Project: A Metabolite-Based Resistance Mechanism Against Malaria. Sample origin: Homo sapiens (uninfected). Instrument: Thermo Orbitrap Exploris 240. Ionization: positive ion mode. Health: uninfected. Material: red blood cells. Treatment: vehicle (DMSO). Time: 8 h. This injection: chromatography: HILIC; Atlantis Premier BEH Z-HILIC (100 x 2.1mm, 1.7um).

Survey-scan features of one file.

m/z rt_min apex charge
894.055 16.90 2.0e5 -
794.472 16.90 2.0e5 -
838.442 16.90 1.6e5 -
100.112 16.90 1.2e5 -
151.096 16.90 1.1e5 -
887.174 16.91 2.2e5 -
802.260 16.91 2.2e5 -
898.113 16.91 2.0e5 -
758.051 16.91 2.0e5 -
803.365 16.91 1.6e5 -
801.417 16.91 1.5e5 -
841.834 16.93 5.1e5 -
800.314 16.93 3.6e5 -
891.352 16.93 3.0e5 -
892.939 16.93 2.7e5 -
846.719 16.93 2.6e5 3
795.473 16.93 2.5e5 -
805.739 16.93 2.4e5 -
840.000 16.93 2.1e5 -
797.685 16.93 2.1e5 -
798.841 16.93 1.7e5 -
798.895 16.93 1.6e5 -
845.662 16.93 1.5e5 -
885.409 16.93 1.4e5 3
846.550 16.93 1.4e5 2
800.102 16.94 4.0e5 -
888.233 16.94 3.9e5 -
756.451 16.94 3.4e5 2
837.997 16.94 3.2e5 -
794.947 16.94 3.1e5 -
844.220 16.94 3.0e5 -
850.503 16.94 2.6e5 -
846.829 16.94 2.5e5 -
840.834 16.94 2.3e5 -
857.768 16.94 2.2e5 -
887.526 16.94 2.2e5 -
88.568 16.94 2.0e5 -
836.495 16.94 1.9e5 -
846.941 16.94 1.9e5 -
887.466 16.94 1.6e5 -
762.098 16.94 1.5e5 -
721.383 16.96 5.2e5 -
894.231 16.96 3.1e5 -
723.287 16.96 3.0e5 -
721.096 16.96 2.9e5 -
843.219 16.96 2.5e5 -
799.840 16.96 2.4e5 -
757.752 16.96 2.4e5 -
885.522 16.96 2.4e5 -
755.049 16.96 2.2e5 -
779.335 16.96 1.9e5 -
882.409 16.96 1.9e5 -
889.117 16.96 1.8e5 -
837.219 16.96 1.7e5 2
796.685 16.96 1.6e5 -
88.550 16.96 1.6e5 -
186.981 16.96 1.6e5 -
896.938 16.96 1.4e5 -
857.569 16.97 4.0e5 -
794.894 16.97 3.3e5 -
799.944 16.97 3.3e5 -
805.582 16.97 3.2e5 -
800.419 16.97 3.1e5 -
723.239 16.97 2.4e5 -
723.335 16.97 2.3e5 -
892.880 16.97 2.2e5 -
850.559 16.97 1.9e5 -
882.353 16.97 1.8e5 -
836.221 16.97 1.8e5 -
838.665 16.99 2.9e5 -
837.942 16.99 2.8e5 3
794.526 16.99 2.6e5 -
688.547 16.99 2.6e5 -
756.651 16.99 2.3e5 -
721.573 16.99 2.0e5 -
759.401 17.00 6.3e5 -
838.052 17.00 3.8e5 -
759.651 17.00 3.5e5 -
796.527 17.00 2.8e5 -
843.276 17.00 2.8e5 -
794.156 17.00 2.6e5 -
846.996 17.00 2.4e5 -
896.644 17.00 2.4e5 -
796.579 17.00 1.9e5 -
139.123 17.00 1.4e5 -
797.790 17.02 4.1e5 -
757.001 17.02 4.0e5 -
844.385 17.02 3.6e5 -
891.527 17.02 3.4e5 1
794.999 17.02 2.7e5 -
756.399 17.02 2.4e5 -
760.199 17.02 2.1e5 -
714.810 17.02 1.5e5 -
889.235 17.02 1.4e5 -
896.762 17.02 1.2e5 -
845.497 17.02 1.2e5 -
755.300 17.04 1.3e5 -
840.666 17.05 4.5e5 -
893.819 17.05 3.3e5 -
850.447 17.05 2.5e5 -
893.760 17.05 2.0e5 -
887.702 17.05 1.7e5 -
755.000 17.05 1.6e5 -
895.642 17.05 1.4e5 -
847.996 17.05 1.3e5 -
225.126 17.05 1.3e5 -
890.353 17.07 4.7e5 -
888.175 17.07 4.0e5 -
889.527 17.07 3.2e5 -
843.331 17.07 3.2e5 -
794.631 17.07 2.8e5 1
845.165 17.07 2.4e5 -
846.608 17.07 2.4e5 -
886.528 17.07 2.3e5 -
796.001 17.07 2.3e5 -
896.703 17.07 1.9e5 -
93.495 17.07 1.8e5 -
758.450 17.07 1.7e5 -
886.232 17.07 1.6e5 -
800.155 17.08 3.7e5 -
896.525 17.08 3.0e5 -
891.644 17.08 2.7e5 -
805.688 17.08 2.6e5 -
845.886 17.08 1.6e5 -
803.369 17.08 1.5e5 -
885.408 17.08 1.4e5 -
892.997 17.10 4.5e5 1
759.200 17.10 4.1e5 -
793.893 17.10 3.9e5 -
838.108 17.10 3.1e5 2
759.800 17.10 2.8e5 2
754.950 17.10 2.8e5 -
723.145 17.10 2.2e5 -
723.431 17.10 2.1e5 -
795.262 17.10 1.9e5 -
793.841 17.10 1.9e5 -
802.208 17.10 1.8e5 -
836.276 17.10 1.8e5 -
721.430 17.11 5.2e5 -
794.841 17.11 3.4e5 -
796.473 17.11 3.2e5 -
887.114 17.11 3.0e5 -
805.635 17.11 2.9e5 -
840.721 17.11 2.7e5 -
839.778 17.11 2.7e5 3
887.292 17.11 2.5e5 -
795.052 17.11 2.3e5 -
886.350 17.11 2.3e5 -
882.465 17.11 2.2e5 -
813.215 17.11 1.9e5 -
800.735 17.11 1.9e5 -
88.574 17.11 1.8e5 -
888.879 17.11 1.8e5 -
888.646 17.11 1.7e5 -
801.578 17.11 1.3e5 -
802.101 17.11 1.2e5 -
793.260 17.11 1.1e5 -
93.457 17.11 1.0e5 -
838.721 17.13 5.3e5 -
844.774 17.13 5.0e5 -
850.337 17.13 3.4e5 -
839.165 17.13 3.2e5 -
837.498 17.13 2.9e5 -
894.056 17.13 2.6e5 -
896.468 17.13 2.2e5 -
882.521 17.13 2.2e5 -
890.174 17.13 2.1e5 -
760.247 17.13 2.1e5 -
843.111 17.13 1.8e5 -
88.556 17.13 1.8e5 -
799.788 17.13 1.7e5 -
896.346 17.13 1.6e5 -
858.338 17.13 1.5e5 -
796.631 17.13 1.5e5 -
759.998 17.13 1.4e5 -
98.974 17.13 1.3e5 -
98.968 17.13 1.2e5 -
757.602 17.14 6.1e5 -
887.468 17.14 3.0e5 1
756.400 17.14 2.8e5 -
794.526 17.14 2.6e5 -
857.167 17.14 2.4e5 1
755.149 17.14 2.2e5 -
893.644 17.14 2.2e5 -
88.562 17.14 2.0e5 -
795.367 17.14 1.9e5 -
892.646 17.14 1.9e5 -
758.800 17.14 1.7e5 -
888.527 17.14 1.6e5 -
844.664 17.16 4.0e5 -
798.946 17.16 3.2e5 -
837.329 17.16 2.9e5 -
799.997 17.16 2.8e5 -
839.277 17.16 2.6e5 -
844.109 17.16 2.6e5 -
893.878 17.16 2.3e5 -
888.939 17.16 2.3e5 -
723.383 17.16 2.1e5 -
888.586 17.16 2.0e5 -
797.580 17.17 4.3e5 -
